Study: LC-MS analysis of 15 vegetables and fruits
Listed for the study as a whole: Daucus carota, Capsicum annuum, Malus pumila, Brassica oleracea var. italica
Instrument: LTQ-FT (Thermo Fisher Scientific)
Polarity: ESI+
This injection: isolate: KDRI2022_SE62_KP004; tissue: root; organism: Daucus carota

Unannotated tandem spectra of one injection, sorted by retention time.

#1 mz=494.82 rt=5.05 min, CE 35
# mass/charge Relative
1 195.64 5
2 233.04 6
3 264.80 6
4 321.64 4
5 407.12 7
6 409.36 5
7 435.16 8
8 436.47 5
9 437.40 17
10 441.15 5
11 450.01 6
12 451.25 9
13 453.80 100
14 465.27 19
15 466.61 6
16 471.41 13
17 476.19 8
18 477.14 10
19 494.53 6

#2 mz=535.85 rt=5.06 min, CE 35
# mass/charge Relative
1 221.08 6
2 231.52 9
3 237.43 6
4 248.54 5
5 260.54 6
6 262.23 41
7 324.92 7
8 328.37 28
9 331.36 5
10 341.95 6
11 350.88 10
12 353.15 10
13 377.33 14
14 383.76 28
15 421.74 6
16 445.87 17
17 463.50 6
18 471.20 11
19 479.21 5
20 483.00 17
21 491.55 7
22 500.48 14
23 504.29 8
24 508.80 8
25 513.29 100
26 514.34 26
27 515.04 5
28 516.37 36
29 517.67 27
30 518.54 11
31 519.54 21
32 520.37 5
33 521.15 12
34 521.81 6
35 522.76 6
36 535.90 14

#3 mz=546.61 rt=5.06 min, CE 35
# mass/charge Relative
1 199.14 19
2 207.50 42
3 221.03 32
4 229.67 27
5 241.13 32
6 272.38 19
7 273.50 84
8 284.63 39
9 289.15 18
10 323.79 20
11 351.34 22
12 353.45 33
13 361.29 25
14 383.37 32
15 425.45 26
16 426.75 30
17 481.41 41
18 494.10 45
19 499.88 54
20 501.27 71
21 502.20 35
22 503.09 41
23 504.30 29
24 508.87 20
25 510.44 31
26 514.55 26
27 516.03 30
28 518.83 20
29 522.18 23
30 525.07 100
31 527.52 53
32 528.78 63
33 529.41 46
34 532.20 57
35 532.95 19
36 535.15 27

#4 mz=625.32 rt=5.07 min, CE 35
# mass/charge Relative
1 306.50 12
2 332.97 12
3 345.41 16
4 358.04 12
5 369.25 20
6 403.22 11
7 414.76 29
8 426.64 14
9 432.44 10
10 433.24 20
11 445.16 27
12 482.97 23
13 507.69 28
14 515.24 10
15 534.68 26
16 536.91 12
17 541.05 52
18 565.04 25
19 567.57 12
20 568.35 10
21 569.28 100
22 570.13 8
23 571.27 68
24 572.12 33
25 583.72 34
26 584.70 8
27 592.53 45
28 593.71 40
29 594.91 10
30 601.33 45
31 603.48 29
32 604.08 25
33 607.03 52
34 607.86 18
35 608.48 16
36 615.37 24

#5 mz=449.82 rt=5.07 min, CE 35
# mass/charge Relative
1 217.05 9
2 232.07 19
3 240.09 9
4 294.43 13
5 299.07 19
6 306.60 26
7 313.92 27
8 326.97 9
9 330.80 14
10 342.32 12
11 347.27 17
12 360.04 16
13 364.25 9
14 377.28 20
15 384.13 32
16 386.88 15
17 389.44 51
18 403.19 60
19 405.25 42
20 407.90 31
21 408.77 31
22 417.32 30
23 419.09 13
24 419.97 9
25 420.90 54
26 422.41 18
27 426.63 31
28 428.78 24
29 431.44 100
30 432.17 32
31 435.28 16
32 437.19 21
33 438.19 30
34 440.41 28
35 441.42 27
36 442.25 68

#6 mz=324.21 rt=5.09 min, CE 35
# mass/charge Relative
1 268.12 100

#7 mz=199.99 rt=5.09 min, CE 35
# mass/charge Relative
1 158.88 100
2 172.12 4
3 182.03 8

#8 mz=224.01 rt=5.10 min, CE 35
# mass/charge Relative
1 177.99 5
2 182.95 100
3 196.03 5
4 200.88 8
5 206.01 35
6 207.19 6
7 208.07 9

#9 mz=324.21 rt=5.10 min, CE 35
# mass/charge Relative
1 268.10 24
2 269.10 100

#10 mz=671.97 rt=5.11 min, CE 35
# mass/charge Relative
1 312.75 85
2 626.11 86
3 627.45 86
4 653.65 100

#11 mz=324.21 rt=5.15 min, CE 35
# mass/charge Relative
1 268.13 100

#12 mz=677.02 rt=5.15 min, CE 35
# mass/charge Relative
1 216.98 18
2 631.69 31
3 635.58 10
4 637.26 39
5 645.56 24
6 649.80 20
7 658.82 100
8 665.11 53

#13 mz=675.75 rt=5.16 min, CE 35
# mass/charge Relative
1 543.65 40
2 639.99 28
3 644.49 100
4 655.35 51
5 657.96 42
6 661.57 40

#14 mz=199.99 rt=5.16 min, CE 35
# mass/charge Relative
1 158.84 100
2 182.04 7

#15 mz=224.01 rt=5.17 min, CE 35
# mass/charge Relative
1 145.91 5
2 178.05 7
3 182.90 100
4 196.03 17
5 200.80 4
6 206.00 49
7 207.07 13
8 208.05 11

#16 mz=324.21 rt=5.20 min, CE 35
# mass/charge Relative
1 268.12 100

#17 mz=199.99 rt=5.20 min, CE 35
# mass/charge Relative
1 158.80 100
2 172.03 5
3 176.95 4
4 181.99 9

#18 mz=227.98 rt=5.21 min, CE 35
# mass/charge Relative
1 182.02 5
2 186.85 100
3 210.14 8

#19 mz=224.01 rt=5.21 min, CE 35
# mass/charge Relative
1 163.99 5
2 178.04 13
3 182.84 100
4 196.06 7
5 200.87 6
6 205.96 49
7 207.08 8
8 208.02 19

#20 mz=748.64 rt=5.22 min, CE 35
# mass/charge Relative
1 685.85 13
2 695.38 62
3 702.93 56
4 705.78 21
5 713.69 30
6 716.56 100
7 721.91 22
8 723.65 11
9 730.55 19

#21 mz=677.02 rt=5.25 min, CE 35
# mass/charge Relative
1 423.43 56
2 572.36 28
3 619.84 47
4 630.96 24
5 632.39 24
6 657.67 100

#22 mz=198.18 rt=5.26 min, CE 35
# mass/charge Relative
1 66.84 16
2 68.90 43
3 69.89 4
4 70.88 15
5 71.95 13
6 78.92 21
7 80.81 52
8 82.84 100
9 84.94 8
10 85.87 17
11 92.98 29
12 94.83 54
13 96.03 11
14 96.89 92
15 99.96 38
16 106.93 53
17 108.97 6
18 110.06 9
19 110.94 31
20 113.97 32
21 120.97 43
22 122.90 6
23 124.05 9
24 124.97 25
25 128.00 29
26 134.40 8
27 135.07 12
28 138.06 7
29 139.09 10
30 152.00 10
31 155.95 11
32 156.91 27
33 163.05 11
34 170.11 11
35 180.02 31
36 181.07 9

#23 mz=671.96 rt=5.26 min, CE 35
# mass/charge Relative
1 448.10 100
2 560.91 29
3 610.48 10
4 615.80 13
5 626.09 9
6 630.13 22
7 636.94 46
8 639.85 13
9 650.04 12

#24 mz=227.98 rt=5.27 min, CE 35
# mass/charge Relative
1 182.06 5
2 186.81 100
3 209.99 8

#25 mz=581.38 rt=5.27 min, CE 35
# mass/charge Relative
1 287.23 21
2 370.05 6
3 430.03 6
4 453.24 5
5 493.57 5
6 534.83 8
7 539.06 19
8 545.29 16
9 547.14 12
10 562.13 58
11 563.19 100
12 564.36 18
13 565.33 4

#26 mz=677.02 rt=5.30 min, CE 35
# mass/charge Relative
1 297.31 74
2 493.47 38
3 596.53 42
4 620.64 41
5 630.64 9
6 633.74 31
7 636.42 51
8 646.79 43
9 650.73 44
10 662.35 42
11 671.49 100

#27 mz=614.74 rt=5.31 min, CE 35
# mass/charge Relative
1 267.05 45
2 271.30 24
3 357.00 19
4 396.77 73
5 492.13 75
6 545.80 33
7 569.34 47
8 572.96 33
9 587.63 80
10 591.62 91
11 596.06 100
12 597.58 51

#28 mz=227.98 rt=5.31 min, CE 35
# mass/charge Relative
1 186.81 100
2 210.02 8

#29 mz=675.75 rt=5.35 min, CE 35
# mass/charge Relative
1 602.57 31
2 628.51 42
3 629.83 44
4 630.93 73
5 631.72 22
6 657.71 100

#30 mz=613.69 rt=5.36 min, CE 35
# mass/charge Relative
1 268.13 32
2 307.51 31
3 354.95 74
4 356.73 25
5 511.08 20
6 515.92 20
7 543.60 23
8 567.85 61
9 572.59 70
10 577.66 30
11 585.79 60
12 595.72 100
13 597.22 98
14 613.48 38

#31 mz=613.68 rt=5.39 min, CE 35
# mass/charge Relative
1 219.10 37
2 308.93 50
3 359.17 99
4 480.17 30
5 524.04 40
6 554.04 100
7 583.63 77
8 596.26 98
9 602.47 37

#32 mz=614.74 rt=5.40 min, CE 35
# mass/charge Relative
1 314.92 100
2 356.13 34
3 361.09 28
4 370.86 18
5 489.58 46
6 568.55 49
7 571.35 67
8 579.38 21
9 596.94 94

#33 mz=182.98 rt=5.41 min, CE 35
# mass/charge Relative
1 141.82 100

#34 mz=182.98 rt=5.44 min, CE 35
# mass/charge Relative
1 141.80 100

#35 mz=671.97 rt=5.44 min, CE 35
# mass/charge Relative
1 338.75 23
2 444.02 32
3 607.36 19
4 643.46 59
5 655.09 71
6 656.47 20
7 659.17 64
8 663.24 100
9 672.33 38

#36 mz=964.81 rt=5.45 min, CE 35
# mass/charge Relative
1 855.24 100
2 903.66 87
3 924.53 59

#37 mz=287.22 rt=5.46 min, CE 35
# mass/charge Relative
1 110.89 12
2 122.87 16
3 124.88 15
4 125.92 8
5 133.06 11
6 148.98 7
7 150.98 8
8 161.36 14
9 162.90 14
10 171.12 26
11 173.13 12
12 182.95 13
13 185.20 11
14 186.92 12
15 188.90 14
16 196.85 17
17 199.05 55
18 200.92 17
19 209.00 7
20 214.87 7
21 217.12 7
22 223.02 9
23 225.00 12
24 227.85 10
25 231.10 9
26 240.87 27
27 243.34 11
28 245.16 34
29 246.01 33
30 246.76 13
31 249.22 24
32 259.65 11
33 263.50 14
34 266.58 15
35 268.64 33
36 269.30 100

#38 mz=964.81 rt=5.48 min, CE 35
# mass/charge Relative
1 948.64 100
2 965.14 29

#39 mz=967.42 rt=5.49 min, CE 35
# mass/charge Relative
1 946.73 100
2 954.37 84

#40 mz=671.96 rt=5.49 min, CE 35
# mass/charge Relative
1 315.90 100
2 556.27 30
3 563.85 53
4 567.06 39
5 583.42 69
6 603.05 39
7 630.55 43
8 651.96 32
9 655.84 52
10 656.55 48
11 662.80 90
